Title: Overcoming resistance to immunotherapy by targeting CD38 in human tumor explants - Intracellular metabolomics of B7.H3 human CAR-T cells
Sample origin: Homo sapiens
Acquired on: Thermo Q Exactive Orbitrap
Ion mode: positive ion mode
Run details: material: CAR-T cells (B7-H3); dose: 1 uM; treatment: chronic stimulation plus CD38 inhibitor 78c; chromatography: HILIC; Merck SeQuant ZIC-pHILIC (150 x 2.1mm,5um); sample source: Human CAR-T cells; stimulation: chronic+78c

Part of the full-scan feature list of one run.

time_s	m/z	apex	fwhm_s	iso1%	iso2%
97	702.214	1.5e6	10	69	48
97	833.590	1.3e6	15	-	-
97	123.067	9.8e5	7	-	-
97	774.545	9.6e5	16	57	-
97	816.589	9.5e5	15	66	-
97	776.233	9.3e5	10	141	-
97	168.114	9.0e5	6	-	-
97	775.604	8.8e5	20	-	-
97	217.120	8.7e5	14	-	-
97	538.521	7.8e5	17	-	-
97	141.077	7.2e5	8	-	-
97	232.120	6.9e5	7	-	-
97	144.113	6.9e5	8	-	-
97	777.233	6.8e5	10	98	-
97	480.158	6.2e5	10	-	-
97	195.088	6.2e5	8	-	-
97	691.549	5.9e5	17	-	-
97	161.083	5.8e5	15	-	-
97	779.578	5.8e5	24	-	-
97	109.076	5.7e5	5	-	-
97	770.567	5.6e5	24	56	-
97	445.121	5.6e5	9	-	-
97	176.093	5.1e5	5	-	-
97	195.124	5.1e5	10	-	-
97	192.125	5.0e5	7	-	-
97	189.114	4.8e5	6	-	-
97	536.167	4.7e5	7	-	-
97	144.077	4.5e5	8	-	-
97	862.631	4.3e5	18	-	-
97	716.525	4.2e5	13	-	-
97	824.617	4.1e5	15	-	-
97	172.072	3.9e5	7	-	-
97	719.543	3.9e5	7	-	-
97	856.584	3.8e5	9	-	-
97	183.088	3.8e5	7	-	-
97	779.231	3.5e5	7	-	-
97	685.203	3.4e5	13	-	-
97	89.842	3.1e5	13	-	-
97	924.271	3.1e5	10	-	-
97	756.589	2.8e5	12	-	-
